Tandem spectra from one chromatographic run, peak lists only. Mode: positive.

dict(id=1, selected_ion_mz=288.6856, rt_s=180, ions={110.0714: 100, 223.1567: 34, 178.1355: 33, 70.0659: 19, 116.0697: 16, 251.1517: 11, 86.0963: 9, 224.1592: 6, 111.0741: 6, 179.1411: 6, 95.0609: 4, 138.0654: 3, 172.0779: 2, 193.1342: 2, 93.0408: 2, 155.0897: 2, 252.1512: 2, 206.1344: 2})

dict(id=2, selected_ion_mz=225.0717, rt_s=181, ions={179.0601: 100, 207.0572: 36, 181.0772: 11, 180.0623: 9, 197.0702: 9, 152.0488: 8, 170.0577: 6, 153.0529: 5, 86.9858: 3, 130.0632: 3, 102.0312: 2, 141.9387: 2, 208.0684: 2, 190.0230: 2, 196.0805: 2, 178.0571: 2})

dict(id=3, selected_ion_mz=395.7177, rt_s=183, ions={245.1299: 100, 261.1201: 80, 217.1339: 78, 136.0780: 51, 119.0513: 33, 70.0665: 28, 246.1301: 28, 120.0797: 24, 229.1459: 22, 233.1324: 20, 318.1592: 15, 137.0755: 15, 227.1029: 15, 371.2177: 14, 273.1205: 14, 213.0983: 13, 220.1528: 13, 279.1359: 12, 110.0673: 12, 156.0830: 12, 317.0394: 12, 262.1234: 12, 166.0461: 11, 231.1223: 11, 132.0772: 11, 290.1364: 10, 148.0822: 10, 197.1172: 10, 199.1179: 10, 260.1112: 9, 224.1429: 9, 247.1193: 9, 387.2097: 9, 167.0812: 9, 203.1132: 9, 303.1480: 9})

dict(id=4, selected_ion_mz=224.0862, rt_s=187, ions={179.0601: 100, 207.0566: 31, 197.0735: 15, 180.0659: 14, 152.0467: 9, 208.0585: 7, 170.0612: 7, 181.0775: 6, 171.0600: 6, 153.0432: 4, 224.0849: 4, 196.0934: 3, 182.0808: 2})

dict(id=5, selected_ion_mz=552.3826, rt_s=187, ions={229.1561: 100, 211.1447: 54, 183.1502: 28, 230.1591: 16, 324.2304: 10, 184.1547: 7, 212.1471: 4, 342.2328: 4, 306.2202: 4, 421.2791: 4, 86.0944: 3, 325.2303: 3, 231.1654: 3, 255.1625: 2})

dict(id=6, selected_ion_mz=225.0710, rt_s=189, ions={179.0609: 100, 207.0578: 30, 180.0632: 13, 208.0529: 7, 178.0289: 7, 152.0505: 6, 171.0612: 4, 105.0338: 4, 197.0722: 3, 183.0758: 3, 167.1304: 3})

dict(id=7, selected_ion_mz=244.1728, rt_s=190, ions={244.1736: 100, 159.0697: 39, 172.0766: 37, 184.0725: 13, 216.0952: 10, 158.0644: 9, 163.0845: 8, 132.0477: 8, 147.0719: 7, 175.0706: 7, 173.0909: 7, 154.0716: 6})

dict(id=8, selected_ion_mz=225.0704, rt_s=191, ions={179.0605: 100, 207.0557: 36, 180.0619: 24, 170.0602: 13, 197.0719: 13, 152.0464: 13, 159.0659: 8, 204.9429: 5, 178.0346: 5, 91.0507: 4, 154.0478: 4, 208.0549: 4, 120.0642: 4, 167.1222: 4, 158.0608: 3, 129.0473: 3, 150.0396: 3})

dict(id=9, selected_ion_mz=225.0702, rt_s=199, ions={179.0611: 100, 207.0566: 46, 180.0662: 22, 208.0593: 16, 197.0711: 14, 152.0491: 13, 153.0490: 8, 120.0411: 7, 181.0781: 4, 128.0470: 4, 171.0594: 4, 178.0271: 3, 211.1303: 3, 102.0308: 2, 157.9009: 2, 198.0849: 2, 212.0482: 2, 184.0726: 2, 223.0278: 2})

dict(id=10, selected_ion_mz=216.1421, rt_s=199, ions={216.1383: 100, 159.0694: 81, 130.0632: 26, 160.0683: 19, 172.0726: 14, 173.0828: 9, 121.0442: 5, 192.9868: 5, 189.0841: 5, 188.0687: 5, 191.1230: 4, 131.0841: 4})

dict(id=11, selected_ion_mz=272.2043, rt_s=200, ions={272.2037: 100, 159.0704: 63, 172.0775: 42, 270.1917: 41, 184.0745: 20, 160.0734: 18, 190.0319: 12, 97.0649: 9, 147.1109: 9, 130.0705: 9, 158.0611: 9, 175.0674: 8, 211.0747: 8, 263.1320: 8, 264.7785: 8, 132.0479: 7, 256.1685: 6, 146.8713: 6, 123.1218: 6, 188.0687: 5})

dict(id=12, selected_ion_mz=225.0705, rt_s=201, ions={179.0617: 100, 207.0551: 24, 225.0673: 13, 197.0713: 9, 152.0479: 8, 180.0620: 7, 153.0480: 7, 208.0612: 5, 170.0644: 3, 171.0557: 3, 178.0332: 3})

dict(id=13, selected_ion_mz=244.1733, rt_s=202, ions={244.1695: 100, 159.0688: 40, 172.0776: 25, 173.0826: 10, 160.0707: 9, 197.0813: 9, 186.0854: 8, 184.0742: 7, 130.0631: 4, 132.0771: 4, 140.0465: 4, 146.0689: 4, 192.0580: 4, 198.0489: 3, 242.1445: 3, 168.0795: 3, 185.0823: 3})

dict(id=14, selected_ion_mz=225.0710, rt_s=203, ions={179.0612: 100, 207.0568: 31, 180.0634: 15, 225.0676: 10, 152.0505: 6, 208.0583: 6, 170.0616: 4, 171.0558: 3, 197.0726: 3, 153.0464: 3})

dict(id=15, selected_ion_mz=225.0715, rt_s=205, ions={179.0618: 100, 207.0569: 31, 180.0627: 12, 152.0496: 5, 153.0464: 5, 208.0611: 5, 197.0711: 4, 171.0575: 2, 170.0603: 2})

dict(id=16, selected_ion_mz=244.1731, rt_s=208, ions={244.1719: 100, 159.0676: 60, 172.0773: 29, 160.0701: 14, 186.0851: 12, 184.0776: 12, 173.0799: 9, 174.0511: 9, 242.1561: 9, 185.0825: 5, 212.1076: 5, 110.0669: 4, 158.0663: 4, 130.0604: 3, 177.0804: 3, 158.1332: 3, 147.0615: 3})

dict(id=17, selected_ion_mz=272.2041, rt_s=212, ions={272.2019: 100, 270.1850: 52, 159.0700: 34, 184.0766: 24, 172.0762: 22, 160.0719: 20, 186.0944: 18, 185.0820: 12, 175.0616: 10, 198.0998: 10, 130.0613: 9, 158.0554: 7, 146.0536: 6, 174.0904: 6, 152.9582: 5, 183.0675: 5, 217.0899: 5, 256.1786: 5, 170.0604: 4, 269.0061: 4, 201.1829: 4})

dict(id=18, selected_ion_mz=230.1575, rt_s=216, ions={159.0692: 100, 175.0643: 33, 173.0804: 27, 147.0661: 14, 160.0794: 14, 182.0939: 12, 130.0629: 12, 174.0901: 12, 146.0610: 10, 184.0862: 10, 198.1024: 9, 172.0765: 9, 185.0820: 7})

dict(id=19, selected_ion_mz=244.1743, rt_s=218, ions={159.0687: 100, 172.0760: 42, 184.0761: 29, 160.0737: 18, 185.0843: 13, 173.0840: 10, 158.0627: 10, 130.0652: 7, 175.0666: 6, 242.1524: 6, 168.0829: 6, 144.0420: 5, 154.0873: 4, 147.0564: 4, 213.1071: 4, 186.0876: 4, 200.1080: 3, 183.0757: 3, 118.0437: 3, 146.0609: 3, 156.0876: 3, 174.0809: 2, 199.1264: 2, 170.0683: 2, 198.0844: 2})

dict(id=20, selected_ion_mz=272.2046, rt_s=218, ions={272.2007: 100, 159.0667: 53, 270.1866: 49, 184.0770: 29, 172.0750: 23, 185.0797: 22, 160.0734: 18, 198.0917: 9, 173.0859: 7, 175.0586: 6, 169.0806: 6, 176.0636: 6, 226.1316: 5, 132.0842: 5, 156.0637: 5, 168.0792: 5, 186.0921: 5, 84.0796: 4, 188.0683: 4, 147.0718: 3})

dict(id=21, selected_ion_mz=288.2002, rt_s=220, ions={270.1859: 100, 271.1854: 30, 159.0610: 27, 198.0940: 21, 185.0733: 18, 188.0770: 11, 286.1783: 11, 148.0707: 9, 269.2774: 9, 272.1930: 8, 175.0627: 7, 172.0859: 7, 186.0852: 7, 247.1287: 7, 244.1816: 7, 161.0801: 6, 162.0442: 6, 215.0843: 5, 263.9073: 5, 118.0611: 4, 191.1754: 4})

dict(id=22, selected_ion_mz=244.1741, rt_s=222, ions={159.0690: 100, 172.0764: 32, 173.0808: 12, 185.0812: 11, 158.0619: 9, 160.0727: 7, 184.0729: 7, 175.0620: 6, 242.1540: 6, 186.0883: 6, 146.0639: 5, 169.0807: 5, 118.0539: 3, 145.0492: 3, 214.1133: 3, 200.1095: 3, 176.0721: 2, 188.0724: 2, 175.9114: 2, 116.0475: 2, 147.0604: 2, 163.0519: 2, 141.0589: 2, 174.0559: 2})

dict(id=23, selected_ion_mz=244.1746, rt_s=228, ions={159.0685: 100, 172.0748: 37, 160.0730: 21, 173.0827: 15, 184.0757: 12, 242.1580: 8, 185.0836: 8, 130.0674: 6, 158.0615: 5, 175.0693: 5, 186.0855: 4, 199.0997: 3, 161.0846: 3, 146.0591: 2, 174.0851: 2})

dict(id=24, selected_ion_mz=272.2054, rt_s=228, ions={270.1872: 100, 159.0694: 71, 172.0770: 60, 184.0757: 58, 185.0816: 24, 160.0761: 17, 173.0787: 13, 188.0701: 12, 186.0878: 9, 169.0820: 8, 168.0824: 8, 175.0672: 8, 229.1710: 7, 146.0458: 5, 200.1018: 5, 119.0746: 5, 187.0821: 5, 209.9647: 5, 105.0927: 4, 266.9192: 4, 158.0603: 4, 183.0673: 4, 174.0819: 4, 162.0606: 4, 199.0916: 4, 201.1194: 4, 202.0878: 4, 230.1079: 4, 120.0434: 3, 198.0982: 3, 116.0683: 3, 145.0538: 3, 182.0941: 3})

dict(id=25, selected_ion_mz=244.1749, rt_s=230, ions={244.1710: 100, 159.0680: 48, 172.0777: 23, 160.0725: 9, 242.1510: 7, 184.0726: 6, 173.0835: 4, 186.0878: 4, 175.0632: 3, 185.0809: 3, 130.0630: 2, 200.1012: 2, 154.0717: 2, 198.0979: 2, 158.0579: 1, 199.1028: 1, 168.0796: 1, 144.0499: 1, 114.9927: 1, 120.0457: 1, 177.0464: 1})

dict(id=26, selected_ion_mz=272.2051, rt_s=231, ions={272.2014: 100, 159.0685: 41, 270.1865: 37, 172.0743: 23, 184.0745: 18, 185.0865: 15, 173.0815: 13, 160.0740: 6, 186.0947: 5, 168.0796: 4, 158.0638: 3, 175.0609: 3, 130.0704: 3, 198.0882: 2, 183.0674: 2, 92.0571: 2, 162.0526: 2, 189.0752: 2, 145.0462: 2, 131.0682: 2, 188.0652: 2, 211.1394: 2, 127.8843: 1, 147.0721: 1, 176.0660: 1, 200.1174: 1, 187.0974: 1, 228.1302: 1, 229.1711: 1, 99.0466: 1, 118.0683: 1, 167.0729: 1, 93.0628: 1, 270.0190: 1})

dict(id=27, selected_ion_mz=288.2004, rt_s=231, ions={270.1840: 100, 159.0693: 43, 288.1963: 37, 271.1870: 22, 286.1851: 20, 175.0618: 18, 160.0707: 18, 184.0775: 14, 172.0749: 14, 158.0629: 10, 198.0927: 9, 173.0762: 7, 186.0737: 6, 147.0798: 4, 174.0568: 4, 164.1365: 3, 232.1235: 3, 146.0535: 3, 119.0747: 3, 132.0901: 3, 282.8326: 3, 183.0674: 3, 268.1704: 3, 199.0937: 3, 196.0983: 3, 212.0945: 2, 144.0423: 2, 272.2041: 2, 203.1149: 2})

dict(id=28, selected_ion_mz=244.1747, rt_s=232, ions={159.0693: 100, 172.0778: 43, 160.0712: 17, 242.1544: 16, 184.0760: 14, 173.0845: 8, 175.0664: 6, 185.0843: 5, 130.0649: 4, 199.0908: 2})

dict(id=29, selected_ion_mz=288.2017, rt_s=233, ions={270.1857: 100, 159.0700: 37, 172.0750: 16, 271.1891: 16, 184.0756: 11, 160.0734: 8, 199.0919: 8, 175.0601: 7, 286.1821: 7, 198.0921: 6, 186.0920: 5, 185.0818: 3, 176.0688: 3, 103.9978: 2, 173.0851: 2, 132.0405: 2, 201.1137: 2})

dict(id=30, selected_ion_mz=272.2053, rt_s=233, ions={272.2012: 100, 270.1857: 41, 172.0772: 23, 159.0698: 22, 185.0837: 20, 184.0745: 15, 168.0789: 8, 186.0908: 8, 198.0875: 7, 175.0647: 6, 173.0796: 4, 160.0734: 2, 130.0677: 2, 199.0998: 2, 158.0591: 2, 214.1229: 2, 174.0558: 2, 147.0721: 1, 188.0686: 1, 187.0560: 1, 146.0608: 1, 145.0461: 1, 120.0434: 1, 176.0639: 1, 170.0652: 1, 167.0894: 1, 154.0638: 1, 178.0400: 1, 227.1396: 1})

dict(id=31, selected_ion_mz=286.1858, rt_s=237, ions={159.0693: 100, 198.0904: 65, 175.0646: 63, 162.0548: 55, 185.0806: 48, 184.0727: 39, 172.0811: 39, 270.1827: 39, 144.0424: 33, 158.0612: 30, 188.0712: 28, 212.1080: 24, 226.1259: 23, 284.2017: 21, 268.1665: 18, 142.0527: 17, 183.0859: 17, 200.0635: 16, 225.1461: 15, 263.1218: 15, 147.0645: 15, 166.0695: 14, 199.0910: 14, 141.0668: 14, 93.0568: 13, 156.1119: 13, 170.0688: 13, 173.0828: 13, 186.0620: 13, 240.1552: 13, 176.0591: 12, 214.1216: 12, 217.1088: 12, 119.0748: 12, 200.1357: 12, 202.0881: 11})

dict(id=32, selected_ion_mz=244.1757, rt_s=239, ions={244.1722: 100, 159.0695: 40, 172.0766: 16, 160.0730: 7, 173.0820: 3, 158.0598: 2, 184.0775: 1, 186.0889: 1})

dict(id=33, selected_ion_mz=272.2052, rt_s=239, ions={272.2018: 100, 159.0698: 33, 270.1857: 31, 184.0752: 29, 172.0773: 24, 185.0818: 19, 186.0923: 8, 168.0840: 5, 173.0805: 5, 200.1095: 3, 160.0750: 3, 198.0982: 2, 169.0875: 2, 158.0583: 2, 187.0823: 2, 183.0693: 1, 147.0722: 1, 183.2207: 1, 116.0478: 1, 144.0883: 1, 229.1326: 1, 145.0462: 1, 214.1169: 1, 242.1546: 1, 132.0699: 1, 228.1533: 1, 201.0745: 1, 199.0961: 1, 213.1262: 1, 188.0862: 1, 212.1278: 1, 163.0685: 1, 146.0613: 1, 182.0943: 1, 230.1468: 1, 234.8801: 1})

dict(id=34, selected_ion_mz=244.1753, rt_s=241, ions={244.1715: 100, 159.0690: 49, 172.0762: 17, 160.0730: 7, 173.0818: 3, 158.0597: 2, 130.0655: 2, 242.1558: 2, 184.0776: 1, 174.0815: 1, 186.0739: 1})

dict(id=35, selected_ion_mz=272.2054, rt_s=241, ions={272.2020: 100, 270.1860: 34, 159.0694: 27, 184.0758: 23, 172.0763: 16, 185.0829: 15, 186.0911: 6, 173.0802: 6, 160.0750: 5, 198.0908: 3, 168.0770: 3, 158.0590: 2, 175.0634: 2, 161.0743: 1, 162.0551: 1, 213.7782: 1, 187.0929: 1, 120.0435: 1, 134.0625: 1})

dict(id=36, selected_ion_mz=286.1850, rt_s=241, ions={286.1839: 100, 184.0765: 44, 159.0697: 43, 175.0616: 34, 198.0913: 30, 186.0582: 28, 188.0717: 26, 162.0561: 25, 185.0823: 20, 212.1067: 20, 172.0787: 17, 284.2005: 17, 158.0571: 14, 183.0754: 14, 244.1759: 11, 241.0055: 11, 200.0774: 10, 67.0578: 9, 146.0537: 8, 187.0610: 8, 270.1835: 8, 110.0707: 8, 171.0678: 8, 176.0680: 7, 239.1093: 7, 117.0594: 7, 199.0927: 7, 269.1213: 7, 127.0640: 6, 226.1278: 6, 190.0461: 6, 202.1062: 6, 157.0451: 6, 196.0806: 6, 160.0709: 5, 228.1015: 5})

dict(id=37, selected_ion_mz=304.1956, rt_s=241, ions={286.1788: 100, 159.0682: 32, 158.0626: 21, 287.1838: 19, 198.0889: 16, 188.0688: 16, 146.0537: 13, 130.0632: 11, 176.0725: 11, 302.1719: 11, 162.0558: 9, 128.0502: 8, 184.0811: 8, 284.2173: 8, 173.0809: 7, 190.0847: 7, 260.1114: 7, 83.0834: 6, 175.0643: 6, 137.0756: 6, 103.0640: 6, 160.0709: 5, 283.3047: 5, 178.0742: 5, 216.1102: 5, 226.1611: 5, 185.0912: 5, 288.1423: 5, 168.0797: 4, 186.0898: 4, 295.8755: 4, 174.8939: 3})

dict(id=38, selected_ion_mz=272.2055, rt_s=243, ions={272.2022: 100, 270.1858: 33, 159.0690: 29, 172.0758: 22, 184.0755: 17, 185.0839: 12, 186.0866: 7, 168.0819: 4, 160.0723: 4, 173.0785: 3, 198.0907: 2, 169.0821: 1, 175.0634: 1, 188.0718: 1, 214.1263: 1, 212.1093: 1, 145.0499: 1, 187.0949: 1, 174.0903: 1, 183.0692: 1, 147.1033: 1, 130.0561: 1, 156.0867: 1})

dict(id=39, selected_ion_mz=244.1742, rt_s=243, ions={244.1712: 100, 159.0676: 33, 172.0764: 19, 160.0756: 7, 120.0436: 6, 158.0645: 4, 173.0783: 3, 186.0588: 3, 242.1679: 3, 174.0487: 3, 183.0678: 2, 175.0761: 2, 177.2164: 2, 201.1290: 2, 93.0568: 2, 185.0914: 1, 237.0933: 1})

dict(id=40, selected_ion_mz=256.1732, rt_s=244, ions={186.0628: 100, 172.0748: 91, 184.0763: 66, 159.0710: 61, 175.0652: 53, 146.0631: 49, 174.0645: 26, 188.0718: 26, 147.0701: 24, 185.0827: 22, 162.0529: 17, 166.0121: 16, 252.9451: 14, 234.9488: 14, 158.0563: 13, 202.0792: 12, 98.0597: 12, 152.1869: 12, 173.0827: 12, 170.0607: 11, 200.0734: 11, 199.0966: 10, 169.0813: 10, 157.0852: 9, 176.0683: 9, 105.0472: 8, 197.0907: 8})

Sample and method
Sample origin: Pseudomonas aeruginosa
MS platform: microTOF LC
Sample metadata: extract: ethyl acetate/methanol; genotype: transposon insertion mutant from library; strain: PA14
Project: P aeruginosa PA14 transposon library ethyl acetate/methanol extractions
